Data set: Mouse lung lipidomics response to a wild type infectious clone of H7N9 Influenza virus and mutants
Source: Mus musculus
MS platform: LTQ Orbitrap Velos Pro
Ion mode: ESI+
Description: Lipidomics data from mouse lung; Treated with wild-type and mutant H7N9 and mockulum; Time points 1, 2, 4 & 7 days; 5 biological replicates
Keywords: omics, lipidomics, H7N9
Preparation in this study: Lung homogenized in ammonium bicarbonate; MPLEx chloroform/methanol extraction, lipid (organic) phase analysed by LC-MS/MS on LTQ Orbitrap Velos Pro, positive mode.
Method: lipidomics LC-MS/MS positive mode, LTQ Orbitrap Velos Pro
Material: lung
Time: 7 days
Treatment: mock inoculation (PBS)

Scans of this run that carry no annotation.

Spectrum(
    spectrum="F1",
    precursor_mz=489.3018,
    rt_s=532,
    mass_to_charge=[433.239,432.235,377.176,376.173,375.169,321.113,320.110],
    i=[34,9,100,64,13,7,7]
)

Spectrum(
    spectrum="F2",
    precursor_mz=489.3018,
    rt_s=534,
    mass_to_charge=[433.294,432.290,377.167,376.184],
    i=[100,28,12,7]
)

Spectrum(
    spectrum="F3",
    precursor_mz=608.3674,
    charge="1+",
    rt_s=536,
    mass_to_charge=[599.826,591.425,590.401,589.568,563.246,559.570,553.189,552.382,551.458,549.516,548.241,545.572,535.175,510.515,507.338,478.493,462.315,423.331,405.794,349.185,271.880,267.321],
    i=[23,100,90,11,56,15,14,73,13,22,17,20,16,27,24,38,13,54,11,12,11,18]
)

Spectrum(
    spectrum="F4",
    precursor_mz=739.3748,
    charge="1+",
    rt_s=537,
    mass_to_charge=[725.717,722.651,721.395,703.780,694.937,693.560,683.097,667.219,663.536,652.215,650.373,641.419,607.446,603.221,600.474,565.525,554.418,545.349,543.618,531.385,482.930,459.331],
    i=[50,41,86,47,44,18,30,22,18,21,17,86,21,17,19,18,100,67,31,34,17,25]
)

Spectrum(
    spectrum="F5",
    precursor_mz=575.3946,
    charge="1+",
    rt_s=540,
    mass_to_charge=[558.239,557.567,556.764,540.305,531.421,530.491,529.450,520.096,512.196,502.520,494.366,488.372,487.342,477.329,432.281,405.373,404.391,313.274,295.027,279.264,263.142,255.157],
    i=[4,11,7,4,9,39,5,10,8,8,5,100,23,6,16,6,10,6,4,5,8,5]
)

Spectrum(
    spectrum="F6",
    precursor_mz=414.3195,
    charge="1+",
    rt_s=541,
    mass_to_charge=[397.317,396.276,369.133,355.244,351.256,337.270,235.199,217.115,211.106,193.110,145.093,137.043,111.132],
    i=[8,8,100,25,7,7,5,10,32,13,12,7,4]
)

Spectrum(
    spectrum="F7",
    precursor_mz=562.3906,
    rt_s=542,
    mass_to_charge=[545.385,544.511,527.477,518.475,517.371,512.020,506.348,499.392,489.397,488.507,487.340,481.415,475.332,471.791,471.159,459.372,431.399,429.280,400.311,368.934],
    i=[27,21,7,5,24,6,4,9,8,7,100,12,10,4,5,4,21,4,4,4]
)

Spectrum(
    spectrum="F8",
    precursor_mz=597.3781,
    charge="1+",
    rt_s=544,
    mass_to_charge=[580.301,579.330,552.946,552.088,541.327,540.675,537.152,535.026,534.272,524.377,516.378,503.344,497.365,493.505,472.354,443.448,412.404,381.038,368.235,356.044,355.226,337.197],
    i=[26,100,18,43,36,15,14,13,11,13,16,11,15,16,13,11,22,13,14,12,15,12]
)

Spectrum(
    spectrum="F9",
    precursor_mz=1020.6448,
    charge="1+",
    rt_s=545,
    mass_to_charge=[1004.502,1003.569,1002.700,992.457,985.443,984.671,977.048,974.092,965.154,961.186,917.984,856.239,741.214,703.558,694.362,639.534,629.468,533.362,531.495,476.368,445.283,326.396],
    i=[36,35,100,63,57,57,36,30,43,28,32,22,31,26,39,25,22,29,27,22,32,23]
)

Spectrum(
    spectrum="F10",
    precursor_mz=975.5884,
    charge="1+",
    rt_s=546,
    mass_to_charge=[967.324,957.757,925.714,920.506,919.587,918.323,896.046,821.651,743.399,626.278,490.252,489.353,488.358,487.318,433.209,432.295,431.329,377.267,376.215,375.276,320.176,319.120],
    i=[13,23,7,19,16,5,5,7,7,6,10,80,100,90,14,72,39,22,78,73,6,34]
)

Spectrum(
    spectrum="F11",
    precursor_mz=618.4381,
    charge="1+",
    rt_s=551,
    mass_to_charge=[601.375,600.384,595.976,583.491,574.827,573.535,562.550,560.525,555.401,546.465,545.390,533.406,529.619,520.469,519.255,497.211,488.363,487.508,447.315,184.003,132.042,131.114],
    i=[19,59,6,6,5,100,9,46,13,13,4,4,7,6,9,4,6,4,7,7,41,7]
)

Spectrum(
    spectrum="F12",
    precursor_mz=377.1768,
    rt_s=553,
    mass_to_charge=[377.177,321.114,320.111,319.109,265.051,264.049,263.045],
    i=[52,100,40,4,49,38,11]
)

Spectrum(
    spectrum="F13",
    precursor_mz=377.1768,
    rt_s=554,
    mass_to_charge=[359.256,321.097,320.089,319.098],
    i=[7,100,64,12]
)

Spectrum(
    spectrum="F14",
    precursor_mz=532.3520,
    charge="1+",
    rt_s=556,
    mass_to_charge=[532.353,487.295,431.233,375.171],
    i=[4,28,81,100]
)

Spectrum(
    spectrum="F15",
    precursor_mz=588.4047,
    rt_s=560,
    mass_to_charge=[571.345,570.308,546.376,545.329,544.634,543.313,532.266,531.279,530.263,529.001,528.244,527.294,525.391,501.287,497.144,491.519,490.358,489.428,488.272,487.332,479.541,465.523],
    i=[29,53,10,21,13,100,28,52,13,10,23,12,36,11,10,20,12,38,11,22,10,17]
)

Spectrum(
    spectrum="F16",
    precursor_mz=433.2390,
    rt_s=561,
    mass_to_charge=[377.177,377.089,376.175,321.114,320.111,244.998,210.949,208.953,117.010,98.984],
    i=[24,9,8,14,9,4,12,10,6,100]
)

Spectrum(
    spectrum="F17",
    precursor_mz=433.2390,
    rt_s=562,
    mass_to_charge=[415.180,377.156,376.204,322.875,320.965],
    i=[10,100,21,12,17]
)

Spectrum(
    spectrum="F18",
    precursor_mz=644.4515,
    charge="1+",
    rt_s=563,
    mass_to_charge=[628.290,627.420,626.462,609.544,605.919,601.338,600.320,599.448,598.694,586.279,585.337,584.056,581.159,570.748,553.363,547.516,546.456,544.661,505.390,487.449,459.370,301.310],
    i=[5,100,25,6,5,6,29,34,5,7,14,7,17,6,6,6,5,8,5,6,7,6]
)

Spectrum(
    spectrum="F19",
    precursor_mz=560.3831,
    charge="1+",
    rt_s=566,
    mass_to_charge=[545.074,543.413,525.378,522.220,515.553,514.564,507.910,504.196,502.823,497.405,487.323,481.393,479.354,461.297,431.183,424.260,419.343,418.253,388.195,329.305,179.060,135.137],
    i=[10,63,19,8,23,9,14,35,17,38,100,24,9,17,8,9,11,21,16,16,12,16]
)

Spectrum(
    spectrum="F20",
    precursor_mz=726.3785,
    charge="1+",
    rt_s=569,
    mass_to_charge=[724.498,721.170,709.336,708.138,691.503,690.477,688.490,681.432,672.369,668.506,667.754,649.335,645.124,639.481,628.639,564.798,560.462,541.528,523.558,479.442,436.358,419.347],
    i=[68,36,67,56,48,77,59,33,19,27,28,28,20,16,100,21,32,27,17,21,16,18]
)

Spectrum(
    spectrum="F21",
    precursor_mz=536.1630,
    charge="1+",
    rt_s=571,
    mass_to_charge=[494.883,476.869,435.242,434.242,433.234,417.854,415.035,379.180,378.179,377.177,359.027,344.974,341.015,326.965,299.060,281.050,239.094,223.061,221.082,167.055,149.044,147.064],
    i=[5,28,9,12,6,19,48,6,16,17,16,25,9,7,100,81,8,13,9,7,56,6]
)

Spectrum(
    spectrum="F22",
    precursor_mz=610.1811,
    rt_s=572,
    mass_to_charge=[425.324,418.994,415.035,400.983,355.068,299.060,285.008,281.050,239.094,221.083,149.044],
    i=[5,4,10,7,100,15,15,11,10,21,10]
)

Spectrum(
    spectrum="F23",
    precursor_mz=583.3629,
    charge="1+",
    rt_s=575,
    mass_to_charge=[575.459,565.402,538.494,527.312,526.232,525.087,520.211,482.206,481.207],
    i=[4,15,10,24,4,7,7,100,32]
)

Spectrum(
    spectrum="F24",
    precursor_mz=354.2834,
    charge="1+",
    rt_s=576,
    mass_to_charge=[337.199,336.199,309.223,175.035,103.060],
    i=[36,10,5,79,100]
)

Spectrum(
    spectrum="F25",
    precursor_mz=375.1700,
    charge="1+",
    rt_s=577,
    mass_to_charge=[375.170,319.108,263.045],
    i=[52,100,51]
)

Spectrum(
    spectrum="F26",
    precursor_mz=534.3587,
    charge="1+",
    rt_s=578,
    mass_to_charge=[534.359,492.878,489.302,477.490,474.869,433.239,432.235,431.221,415.853,410.193,377.177,376.173,375.166,347.919,322.915,317.913,300.908,288.908,199.816],
    i=[8,24,38,5,61,100,42,10,7,4,95,91,26,15,8,7,11,17,4]
)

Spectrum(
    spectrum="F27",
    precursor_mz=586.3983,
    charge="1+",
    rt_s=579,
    mass_to_charge=[569.500,568.416,565.966,545.395,541.200,526.339,523.432,488.537,487.292,431.342],
    i=[19,27,5,10,9,19,13,4,100,19]
)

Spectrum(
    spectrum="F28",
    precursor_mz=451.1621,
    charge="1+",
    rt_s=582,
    mass_to_charge=[433.165,406.190,395.101,387.178,314.311],
    i=[40,8,100,40,5]
)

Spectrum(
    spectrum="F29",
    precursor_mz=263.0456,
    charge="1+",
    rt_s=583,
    mass_to_charge=[245.270,244.083,227.169,221.986,217.082,207.117,205.232,202.993,165.156,163.073,151.198,149.128,147.116,143.129,135.020,123.068,97.020],
    i=[100,18,5,13,8,10,7,9,7,5,5,8,4,7,7,5,4]
)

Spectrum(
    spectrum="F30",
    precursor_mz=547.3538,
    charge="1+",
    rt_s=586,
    mass_to_charge=[538.300,530.399,529.351,515.297,502.202,489.454,488.327,487.342,471.496,442.352,405.332,403.245,365.265,362.263,361.277],
    i=[11,100,83,7,69,16,13,39,4,6,7,5,4,16,7]
)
